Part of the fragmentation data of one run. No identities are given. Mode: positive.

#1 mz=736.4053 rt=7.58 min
DOMINANT at m/z 736.3964.
MAJOR at m/z 615.4426.
MINOR at m/z 329.3066, 616.4485.
TRACE at m/z 172.1237, 239.0902, 435.3293, 455.3473, 580.0723, 617.4468, 631.4380, 633.4651, 634.4544, 655.4375.

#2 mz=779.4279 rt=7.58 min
DOMINANT at m/z 779.4186.
MAJOR at m/z 678.4842.
MINOR at m/z 659.4692, 660.4756, 677.4772, 679.4818, 691.3633.
TRACE at m/z 163.0647, 309.1284, 435.3065, 660.4061, 680.4843, 764.5240, 775.4584.

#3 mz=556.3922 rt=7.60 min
DOMINANT at m/z 301.2120.
MAJOR at m/z 302.2129.
MINOR at m/z 101.0599.
TRACE at m/z 137.1309, 139.0742, 191.1066, 196.1765, 232.1286, 299.1951, 312.2642, 413.8500, 553.4503, 554.3674, 554.4186.

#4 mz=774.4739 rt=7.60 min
DOMINANT at m/z 677.4806.
MAJOR at m/z 678.4838.
MINOR at m/z 679.4896.
TRACE at m/z 108.0817, 133.0871, 227.0617, 281.0535, 281.1834, 373.2665, 397.3186, 561.3359, 659.4723, 673.5267, 677.3719.

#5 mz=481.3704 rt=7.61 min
DOMINANT at m/z 479.3466.
MAJOR at m/z 107.0878, 153.0873, 166.1255, 209.1888, 279.1535, 281.0501, 283.1639, 372.0652, 385.0504, 419.0839, 419.2101, 429.3413, 479.2930.

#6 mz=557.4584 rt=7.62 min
DOMINANT at m/z 301.2109.
MAJOR at m/z 302.2139.
TRACE at m/z 95.0905, 123.0465, 139.0759, 190.1747, 194.1911, 243.1724, 283.2262, 311.2628, 322.1823, 327.1453, 555.4406, 555.5107.

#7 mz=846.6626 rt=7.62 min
DOMINANT at m/z 846.6519.
MINOR at m/z 173.1510, 295.1968, 313.2048, 331.2168, 332.2157, 551.4360, 808.0055.
TRACE at m/z 289.2383, 333.2155, 543.9724, 569.4512, 721.4954, 829.6215.

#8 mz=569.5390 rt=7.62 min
DOMINANT at m/z 569.5317.
MINOR at m/z 313.2054, 551.5196.
TRACE at m/z 119.0925, 125.0893, 127.1120, 142.9395, 165.9358, 286.2634, 291.2431, 315.2825, 537.5117, 567.3491, 567.4377.

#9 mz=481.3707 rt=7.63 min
DOMINANT at m/z 441.2238, 479.3435.
MAJOR at m/z 155.1828, 191.1739, 225.0766, 229.2206, 245.2086, 257.2473, 352.4204, 358.2330, 399.2863, 409.3523, 439.2140, 479.2317.

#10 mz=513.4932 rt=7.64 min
DOMINANT at m/z 239.2366, 257.2487.
MAJOR at m/z 275.2606, 353.2442, 354.2542, 371.2547, 511.3339.
MINOR at m/z 258.2522, 327.2321, 347.2208, 381.2812, 455.3123, 456.3200, 510.3539.

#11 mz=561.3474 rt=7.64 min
DOMINANT at m/z 561.3394.
MAJOR at m/z 123.0412, 559.4302.
MINOR at m/z 243.1700, 301.2150, 302.2130, 327.1411.
TRACE at m/z 86.0980, 259.1619, 419.2477, 479.3840, 489.2881, 558.3745, 559.3571.

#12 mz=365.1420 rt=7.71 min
DOMINANT at m/z 123.1159, 137.0961, 163.1484, 184.8876, 243.0961, 291.2702, 305.1327, 363.1605.

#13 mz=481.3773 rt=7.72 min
DOMINANT at m/z 195.1168, 403.0973, 479.2325, 479.3492.
MAJOR at m/z 107.0507, 145.0963, 177.1654, 205.9324, 209.0051, 223.0619, 233.0897, 283.1773, 301.0553, 396.2648.

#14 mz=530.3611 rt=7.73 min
DOMINANT at m/z 397.2719, 530.3541.
MAJOR at m/z 123.0423, 166.1028, 249.1429, 287.1962, 345.2034, 354.2516, 398.2731, 455.3081, 456.3206.
MINOR at m/z 135.1153, 285.1808, 302.1878.

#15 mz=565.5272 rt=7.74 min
DOMINANT at m/z 265.2521.
MAJOR at m/z 283.2626.
MINOR at m/z 247.2407, 266.2578, 284.2635, 529.4964, 547.5054.
TRACE at m/z 129.0940, 135.1163, 149.1303, 199.1711, 227.2003, 248.2466, 548.5091.

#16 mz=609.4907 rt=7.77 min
DOMINANT at m/z 327.2255.
MAJOR at m/z 328.2310.
MINOR at m/z 329.2357.
TRACE at m/z 113.0992, 123.0806, 145.0987, 173.1606, 177.0701, 207.0580, 266.2481, 335.1514, 595.5458, 607.4588, 607.5308.

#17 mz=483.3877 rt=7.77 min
DOMINANT at m/z 481.3629.
MINOR at m/z 236.9329.
TRACE at m/z 141.1151, 168.0373, 216.9664, 239.1507, 262.1119, 422.1538, 436.3810, 439.3203, 441.3331, 463.4320, 464.0896, 480.3397.

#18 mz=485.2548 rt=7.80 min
DOMINANT at m/z 485.2513.
MAJOR at m/z 483.3778.
MINOR at m/z 142.9365, 482.3731.
TRACE at m/z 107.0828, 121.1035, 163.1560, 181.1035, 204.8696, 209.1272, 301.2071, 361.8129, 386.3177, 451.3465.

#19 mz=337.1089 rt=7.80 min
DOMINANT at m/z 213.0426, 217.0396, 221.2306, 295.2537.
MAJOR at m/z 335.2497.

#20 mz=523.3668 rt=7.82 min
DOMINANT at m/z 523.3596.
MAJOR at m/z 485.2479.
MINOR at m/z 109.0996, 151.0718, 489.3525, 521.2107.
TRACE at m/z 161.1307, 177.1169, 188.1594, 247.2020, 269.2443, 479.3971, 491.3590, 520.4449.

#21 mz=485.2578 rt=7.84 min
DOMINANT at m/z 485.2512.
TRACE at m/z 145.1084, 163.1510, 177.1099, 195.1225, 227.9613, 279.2000, 317.2400, 328.3186, 371.0687, 429.1023, 482.3663, 483.3347, 483.3722.

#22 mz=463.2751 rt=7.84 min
DOMINANT at m/z 383.3133.
MINOR at m/z 109.0990, 173.1544, 336.1897, 384.3189.
TRACE at m/z 117.0855, 123.0851, 129.0493, 202.1300, 219.1479, 225.0370, 241.1967, 255.1548, 461.3390.

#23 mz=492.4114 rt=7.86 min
DOMINANT at m/z 143.1066.
MAJOR at m/z 125.0950.
MINOR at m/z 107.0851, 113.0951, 121.1026, 133.0999, 144.1131, 149.1303, 151.1135, 159.1133, 175.1457, 229.2065, 231.2086, 457.3708.

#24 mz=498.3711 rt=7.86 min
DOMINANT at m/z 381.2756.
MAJOR at m/z 395.2940, 439.3159.
MINOR at m/z 177.0899, 355.2600, 382.2818, 383.2828, 407.2913, 423.2871, 438.3072, 440.3207, 479.3475.
TRACE at m/z 95.0469, 495.3463.

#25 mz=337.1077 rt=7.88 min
DOMINANT at m/z 337.1054.
TRACE at m/z 151.0988, 153.1635, 265.2500, 313.6724, 321.2138, 335.2166.

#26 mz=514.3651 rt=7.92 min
DOMINANT at m/z 381.2764.
MAJOR at m/z 514.3591.
MINOR at m/z 177.0909, 191.1079, 355.2612, 382.2673, 382.2904, 397.2733, 423.2830, 439.3226, 455.3211.
TRACE at m/z 130.0516, 395.2888, 459.1430.

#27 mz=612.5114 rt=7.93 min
DOMINANT at m/z 595.4797, 612.5053.
MAJOR at m/z 596.4772.
MINOR at m/z 177.1089, 313.3162, 357.3402, 597.4739.
TRACE at m/z 175.0941, 183.1238, 221.1360, 225.2560, 307.1572, 313.2113, 529.1440.

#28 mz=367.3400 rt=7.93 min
DOMINANT at m/z 365.1370.
MINOR at m/z 213.1583, 243.1045, 267.2678, 365.1917.
TRACE at m/z 134.1027, 145.1007, 187.0484, 205.1913, 263.0559, 289.2481, 347.0553, 349.2477, 363.1832.

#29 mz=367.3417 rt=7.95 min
DOMINANT at m/z 365.1361.
MINOR at m/z 145.1025, 147.1215, 159.1180.
TRACE at m/z 105.0280, 107.0836, 141.0702, 159.9719, 161.1313, 176.1533, 212.1266, 217.0455, 235.0912, 319.1148.

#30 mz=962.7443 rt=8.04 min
DOMINANT at m/z 962.7346.
TRACE at m/z 117.0919, 159.1394, 173.1544, 231.1943, 255.1706, 389.1613, 504.2896, 507.3928, 517.8539, 575.2933, 915.3999, 922.0254, 946.7383.

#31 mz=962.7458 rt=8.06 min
DOMINANT at m/z 962.7359.
TRACE at m/z 117.0923, 173.1559, 177.1283, 231.1930, 232.1960, 289.2339, 291.2091, 300.0453, 312.3111, 573.3016, 945.7018, 947.6915, 950.7491.

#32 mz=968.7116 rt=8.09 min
DOMINANT at m/z 922.0226, 964.7305, 965.7432.
MAJOR at m/z 174.1667, 390.8299, 526.0797, 573.3065, 573.3636, 909.2805.

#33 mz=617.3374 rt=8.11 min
DOMINANT at m/z 617.3313.
MAJOR at m/z 538.4663.
MINOR at m/z 142.9379, 497.3864.
TRACE at m/z 141.1080, 142.1202, 221.1164, 263.0623, 300.2934, 344.9842, 381.2985, 405.3157, 498.3690, 577.3599.

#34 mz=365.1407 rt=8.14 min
DOMINANT at m/z 132.1117, 149.0286, 156.9437, 173.1031, 208.2126, 243.0957, 267.9020, 298.7554, 307.7639.
MAJOR at m/z 213.2255, 285.1142, 301.1244, 321.8376, 362.3237.

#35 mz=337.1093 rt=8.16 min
DOMINANT at m/z 337.1043.
TRACE at m/z 121.0334, 123.1092, 225.0884, 246.2307, 278.2172, 335.1972, 335.2714.

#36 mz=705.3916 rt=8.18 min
DOMINANT at m/z 586.4334.
MAJOR at m/z 237.0751, 585.4357.
MINOR at m/z 107.9638, 191.1766, 243.9305, 258.0174, 273.0777, 337.0938, 372.8319, 405.0911, 587.4413, 703.4633, 703.6025.

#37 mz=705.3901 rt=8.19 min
DOMINANT at m/z 705.3840.
MINOR at m/z 585.4308, 586.4335.
TRACE at m/z 142.9371, 161.0979, 195.0668, 283.1148, 309.1220, 353.8288, 365.1248, 430.8046, 581.4131, 604.4402, 647.6890.

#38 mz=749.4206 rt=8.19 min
DOMINANT at m/z 629.4637.
MAJOR at m/z 243.1736, 265.0977, 630.4618, 648.4761.
MINOR at m/z 173.1542, 235.1765, 272.2047, 309.1255, 365.3027, 385.7994, 605.5515, 628.5447, 649.4760.

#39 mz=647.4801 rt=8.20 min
DOMINANT at m/z 141.1131.
MINOR at m/z 112.0861, 142.1116, 320.2310, 513.3618, 548.3881.
TRACE at m/z 127.0783, 133.0869, 155.1357, 386.8076, 550.4183, 582.3941, 599.8749, 636.4297.

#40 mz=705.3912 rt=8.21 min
DOMINANT at m/z 705.3838.
MAJOR at m/z 585.4329.
MINOR at m/z 604.4335.
TRACE at m/z 142.0021, 142.9402, 239.0872, 257.0095, 365.1344, 586.4313, 587.4379, 605.4455, 625.5378, 626.5164, 702.5358.

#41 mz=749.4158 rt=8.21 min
DOMINANT at m/z 749.4055.
MINOR at m/z 173.1534, 629.4608, 630.4485, 647.4656, 648.4792.
TRACE at m/z 157.1181, 239.0861, 247.8338, 269.7190, 272.2047, 521.4069, 743.0431, 747.3648.

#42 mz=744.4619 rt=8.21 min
DOMINANT at m/z 647.4689.
MAJOR at m/z 648.4758.
MINOR at m/z 174.1629, 629.4597, 649.4744, 650.4802.
TRACE at m/z 141.0914, 211.1345, 213.1616, 233.1746, 270.2075, 385.2833, 483.3884, 630.4653.

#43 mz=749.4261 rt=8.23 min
DOMINANT at m/z 629.4570.
MAJOR at m/z 115.1093, 405.3116, 630.4670.
MINOR at m/z 123.1159, 142.9352, 159.1431, 173.1514, 253.0830, 269.7305, 298.7312, 301.7282, 385.2529, 648.4684.

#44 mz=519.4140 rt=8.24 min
DOMINANT at m/z 510.8894.
MAJOR at m/z 511.3916, 519.4068.
MINOR at m/z 243.1750, 269.7196, 290.2406, 356.7781, 377.1931, 512.3933, 513.3727, 513.8666.
TRACE at m/z 115.1113, 173.1528, 511.8847.

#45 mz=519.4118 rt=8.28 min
DOMINANT at m/z 510.8913, 511.3924, 513.3689.
MAJOR at m/z 173.1532, 269.7184, 298.7346, 511.8954.
MINOR at m/z 174.1515, 177.0939, 231.1943, 327.7650, 405.3258, 430.2849, 513.8729.

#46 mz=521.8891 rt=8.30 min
DOMINANT at m/z 521.8856.
MAJOR at m/z 173.1523, 510.8909, 511.3953, 511.8976, 513.3708, 519.4054, 519.9068.
MINOR at m/z 115.1130, 117.0902, 231.1947, 269.7242, 289.2399, 513.8715.

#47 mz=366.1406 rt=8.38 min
DOMINANT at m/z 366.1379.
MINOR at m/z 243.0992, 306.8994, 324.3176, 331.0764.

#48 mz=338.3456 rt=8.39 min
DOMINANT at m/z 338.3412.
MAJOR at m/z 321.3129.
MINOR at m/z 101.0704, 121.0969, 141.0135, 142.1277, 149.1353, 151.0914, 151.1549, 158.9626, 247.2426, 296.2955, 303.3061, 336.2259.

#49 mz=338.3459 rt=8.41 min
DOMINANT at m/z 338.3438.
MINOR at m/z 101.1144, 109.1052, 125.1317, 128.1069, 165.1301, 181.1597, 193.1998, 223.2223, 232.2194, 255.0626, 268.2698, 299.2975, 321.3170.

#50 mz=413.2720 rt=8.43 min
DOMINANT at m/z 413.2658.
TRACE at m/z 123.9467, 135.0020, 143.0868, 157.0989, 159.1146, 163.1102, 179.1423, 187.1517, 227.1783, 243.9499, 253.1989, 274.0348, 301.1424.

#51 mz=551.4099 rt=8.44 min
DOMINANT at m/z 548.4253, 548.9302, 551.4061.
MAJOR at m/z 115.1108, 272.1981, 299.2400, 539.9093, 540.4121, 542.3925, 549.4283.
MINOR at m/z 233.1715, 307.2442, 540.9172, 541.4245.

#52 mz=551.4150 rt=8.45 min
DOMINANT at m/z 539.9116, 548.9275.
MAJOR at m/z 115.1118, 173.1528, 231.1942, 542.3909, 548.4290.
MINOR at m/z 295.2329, 540.4086, 540.9158, 541.9153, 542.8922, 543.3960, 549.4319.

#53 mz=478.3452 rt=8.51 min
DOMINANT at m/z 397.3256.
MAJOR at m/z 478.3406.
MINOR at m/z 105.0321, 107.9672, 182.0198, 192.1430, 202.9250, 231.2131, 343.2253, 371.3177, 397.3700, 398.3320, 465.3629.
TRACE at m/z 475.3183.

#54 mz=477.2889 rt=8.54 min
DOMINANT at m/z 397.3287.
MINOR at m/z 398.3317, 477.2867.
TRACE at m/z 105.0729, 149.0238, 174.1353, 264.2375, 377.3491, 396.2650, 399.3351, 459.2997, 469.2782, 475.3427, 475.4007.

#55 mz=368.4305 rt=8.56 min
DOMINANT at m/z 368.4255.
MINOR at m/z 366.1376.
TRACE at m/z 157.0111, 186.8419, 204.0084, 230.0161, 303.1566, 324.3286, 325.1885, 325.3242, 326.1536, 330.1657, 354.9745.

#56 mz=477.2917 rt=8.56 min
DOMINANT at m/z 397.3274.
MINOR at m/z 121.0992, 229.1425, 236.0557, 240.0896, 285.8029, 398.3315, 403.2409, 459.3010, 475.3191.
TRACE at m/z 107.0837, 133.0871, 265.9662, 281.2335.

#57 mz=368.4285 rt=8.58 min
DOMINANT at m/z 368.4238.
MINOR at m/z 366.1401.
TRACE at m/z 100.9565, 107.0836, 115.0479, 140.0778, 151.1501, 190.1583, 196.0205, 285.1309, 302.1084, 348.2675, 366.3196, 366.3576.

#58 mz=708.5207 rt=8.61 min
DOMINANT at m/z 663.4520, 708.5106.
MAJOR at m/z 383.1364, 439.2005, 664.4553.
MINOR at m/z 327.0760, 365.1382, 440.2104, 607.3869, 665.4615.
TRACE at m/z 107.0837, 112.0887, 211.0249, 285.8231.

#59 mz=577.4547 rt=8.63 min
DOMINANT at m/z 568.9360.
MAJOR at m/z 569.4329.
MINOR at m/z 115.1132, 117.0923, 173.1536, 214.1527, 269.7170, 270.2188, 271.1988, 569.9321, 570.4366, 571.4103, 572.4035, 574.4755.

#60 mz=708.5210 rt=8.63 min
DOMINANT at m/z 383.1417, 663.4550.
MAJOR at m/z 327.0784, 439.2032, 495.2664, 664.4603.
MINOR at m/z 363.1772, 365.1379, 384.1420, 440.2060, 496.2681, 607.3831, 665.4606.
TRACE at m/z 361.2347.

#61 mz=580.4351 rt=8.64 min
DOMINANT at m/z 577.9495, 580.4294.
MAJOR at m/z 568.9321, 577.4453, 578.4517.
MINOR at m/z 174.1557, 231.1970, 269.7189, 298.7443, 569.4321, 569.9259, 570.4404, 571.4119, 571.9141.

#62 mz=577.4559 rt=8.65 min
DOMINANT at m/z 568.9323.
MAJOR at m/z 173.1525, 569.4364, 569.9391.
MINOR at m/z 115.1151, 117.0924, 175.1333, 231.1948, 298.7373, 571.4161, 571.9098.
TRACE at m/z 241.1965, 309.2329, 327.7543.

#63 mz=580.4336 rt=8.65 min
DOMINANT at m/z 580.4256.
MAJOR at m/z 568.9307, 571.4135, 577.4488, 577.9454.
MINOR at m/z 115.1110, 117.0905, 173.1543, 233.1729, 298.7370, 569.4349, 569.9360, 571.9098, 578.4462.

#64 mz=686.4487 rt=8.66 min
DOMINANT at m/z 686.4418.
MINOR at m/z 106.0042, 129.9905, 173.1345, 183.0727, 191.1795, 267.0825, 517.8990, 666.4788, 684.5095.

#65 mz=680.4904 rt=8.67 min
DOMINANT at m/z 663.4539.
MAJOR at m/z 327.0764, 383.1401, 439.2032, 664.4542.
MINOR at m/z 251.0497, 328.0818, 384.1449, 495.2658, 607.3897, 665.4630.
TRACE at m/z 365.1383, 440.2084, 496.2699.

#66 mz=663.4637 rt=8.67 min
DOMINANT at m/z 327.0798, 383.1420.
MAJOR at m/z 384.1454, 439.2021, 607.3851, 608.3865.
MINOR at m/z 147.1125, 159.1156, 251.0490, 264.2657, 495.2692, 496.2725, 551.3313, 648.6380.

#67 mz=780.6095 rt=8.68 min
DOMINANT at m/z 115.1129, 116.0809, 173.1548, 465.3645.
MAJOR at m/z 115.0762, 117.0914, 224.2214, 231.1925, 269.7151, 278.7316, 337.1109, 356.7895, 522.4199, 582.4128.

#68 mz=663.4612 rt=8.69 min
DOMINANT at m/z 327.0802, 383.1420, 607.3880.
MAJOR at m/z 439.2054, 608.3926.
MINOR at m/z 141.1175, 192.1815, 228.0873, 307.1155, 328.0813, 384.1434, 495.2635, 551.3269, 609.3924.

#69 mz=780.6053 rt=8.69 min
DOMINANT at m/z 173.1546.
MAJOR at m/z 115.1099, 116.0800, 117.0889, 233.1728, 291.2160, 337.1059, 760.2745.
MINOR at m/z 176.1454, 231.1958, 232.1992, 393.7439, 730.0898, 739.6238.

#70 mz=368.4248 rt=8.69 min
DOMINANT at m/z 368.4249.
TRACE at m/z 125.9803, 129.0583, 145.0269, 174.9890, 184.8930, 235.0943, 303.1910, 366.1436.

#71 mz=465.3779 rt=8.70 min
DOMINANT at m/z 465.3710.
MINOR at m/z 421.3470, 463.3575.
TRACE at m/z 125.0937, 129.9836, 133.0892, 139.0045, 160.1202, 239.1508, 243.9383, 292.8739, 310.8266, 331.3297, 448.4114.

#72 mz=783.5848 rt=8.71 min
DOMINANT at m/z 780.5908.
MAJOR at m/z 781.0956, 781.5977, 783.5772.
MINOR at m/z 115.1129, 173.1543, 233.1678, 717.5198, 773.0733.
TRACE at m/z 117.0927, 118.1268, 356.7818, 427.3000, 705.0382.

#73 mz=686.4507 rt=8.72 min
DOMINANT at m/z 665.4537.
MAJOR at m/z 187.1407, 191.1079, 233.1776, 267.1538, 328.0758, 350.7352, 384.1475, 418.3592, 437.3074, 441.2094, 497.2846, 617.5133, 684.6279.

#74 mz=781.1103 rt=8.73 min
DOMINANT at m/z 115.1103.
MAJOR at m/z 116.0802, 117.0920, 173.1518, 337.1059, 488.3182.
MINOR at m/z 99.0821, 175.1360, 252.2254, 356.7817, 487.3126, 774.5936, 775.5483, 778.5504.

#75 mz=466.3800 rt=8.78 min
DOMINANT at m/z 466.3735.
MINOR at m/z 131.9883, 137.1333, 155.0936, 210.1448, 237.1502, 239.1537, 363.3081, 379.9175, 395.3431, 421.3501, 422.3557, 433.2923, 463.3488.

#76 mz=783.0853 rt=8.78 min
DOMINANT at m/z 780.5928, 781.0942.
MAJOR at m/z 781.5852.
MINOR at m/z 115.1126, 173.1552, 233.1726, 465.3766.
TRACE at m/z 117.0895, 243.1767, 319.2497, 374.7772, 430.3177, 553.7864, 768.2271.

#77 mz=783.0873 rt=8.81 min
DOMINANT at m/z 780.5923, 781.0984.
MINOR at m/z 115.1141, 173.1550, 365.1331, 773.0777, 780.5170.
TRACE at m/z 117.0915, 330.2304, 332.2459, 465.3741, 772.5726, 780.8503, 781.1870.

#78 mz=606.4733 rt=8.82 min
DOMINANT at m/z 606.4662.
MAJOR at m/z 529.4067, 597.9489.
MINOR at m/z 115.1133, 173.1533, 524.4547, 525.4503, 598.4483, 598.9524, 600.4127, 600.4463.
TRACE at m/z 269.7274, 415.8299, 530.4161.

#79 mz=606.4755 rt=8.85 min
DOMINANT at m/z 606.4695.
MAJOR at m/z 597.9545.
MINOR at m/z 173.1539, 524.4538, 598.4553, 598.9575, 599.4588.
TRACE at m/z 115.1139, 231.1960, 233.1770, 298.7394, 529.4081, 600.4351, 600.9298.

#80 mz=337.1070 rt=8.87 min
DOMINANT at m/z 337.1028.
MINOR at m/z 335.1787.
TRACE at m/z 133.0869, 169.0181, 178.9960, 200.0464, 217.1217, 295.9544, 303.3051, 309.2619, 321.2671, 335.2096, 335.2558.

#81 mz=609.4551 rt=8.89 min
DOMINANT at m/z 606.4680, 609.4483.
MAJOR at m/z 606.9698, 607.4716.
MINOR at m/z 115.1127, 173.1534, 597.9525, 598.4586, 598.9625, 600.4294.
TRACE at m/z 289.2360, 529.4103, 599.4697, 600.9310.

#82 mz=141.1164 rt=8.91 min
DOMINANT at m/z 141.1129.
MAJOR at m/z 112.0865.
MINOR at m/z 98.0735.
TRACE at m/z 85.0771, 105.9427, 113.0902, 118.9666.

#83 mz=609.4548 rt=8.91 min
DOMINANT at m/z 606.9714, 609.4489.
MAJOR at m/z 606.4669, 607.4688.
MINOR at m/z 115.1117, 117.0945, 173.1541, 301.2148, 597.9587, 598.4567, 599.4638, 600.4278.
TRACE at m/z 174.1561, 429.2780.

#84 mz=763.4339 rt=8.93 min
DOMINANT at m/z 763.4235.
MAJOR at m/z 643.4771.
MINOR at m/z 644.4871.
TRACE at m/z 110.1000, 117.0703, 117.0897, 173.1606, 215.1487, 219.2154, 229.1664, 255.2321, 263.2397, 279.2130, 375.2816.

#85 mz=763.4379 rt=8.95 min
DOMINANT at m/z 643.4762.
MAJOR at m/z 141.1152.
MINOR at m/z 109.1115, 117.0920, 233.1719, 251.0431, 309.1277, 321.2425, 517.4291, 520.4681, 644.4836, 662.4840, 760.5934, 761.5637.

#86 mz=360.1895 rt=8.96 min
DOMINANT at m/z 163.0751.
MINOR at m/z 105.0333, 164.0800.
TRACE at m/z 107.9681, 151.0953, 200.0832, 268.8304, 342.2647.

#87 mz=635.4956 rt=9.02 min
DOMINANT at m/z 635.4899.
MAJOR at m/z 626.9756.
MINOR at m/z 115.1121, 173.1521, 174.1564, 231.1967, 627.4770, 629.4551.
TRACE at m/z 117.0914, 339.2868, 405.3200, 557.9589, 628.4733, 632.5219.

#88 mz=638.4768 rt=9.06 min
DOMINANT at m/z 635.4903, 635.9898, 638.4673.
MAJOR at m/z 636.4929.
MINOR at m/z 173.1536, 626.9745, 627.4760.
TRACE at m/z 115.1128, 117.0909, 231.1957, 298.7458, 627.9706, 628.5009, 629.9508.

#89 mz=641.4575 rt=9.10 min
DOMINANT at m/z 637.9692, 638.4692.
MAJOR at m/z 638.9688, 639.4686.
MINOR at m/z 141.1121, 214.1575, 247.2395, 309.2810.
TRACE at m/z 117.0897, 231.2015, 300.7277, 543.3812, 630.5552, 638.3724.

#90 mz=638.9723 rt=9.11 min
DOMINANT at m/z 635.4911, 635.9917.
MAJOR at m/z 638.9668.
MINOR at m/z 115.1122, 117.0893, 141.1161, 173.1526, 233.1801, 283.2642, 627.4758, 627.9711, 629.4559, 636.4933, 636.9952.

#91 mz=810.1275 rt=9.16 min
DOMINANT at m/z 810.1185.
MINOR at m/z 101.0605, 115.1125, 117.0899, 173.1537, 231.1954, 233.1734.
TRACE at m/z 293.2145, 429.2836, 443.3070, 453.7914, 643.5491, 807.5507, 807.9694.

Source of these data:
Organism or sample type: Homo sapiens
MS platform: maXis
Study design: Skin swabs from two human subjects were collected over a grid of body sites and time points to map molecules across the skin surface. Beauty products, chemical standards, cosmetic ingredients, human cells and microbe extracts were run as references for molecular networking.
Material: skin swab
Project: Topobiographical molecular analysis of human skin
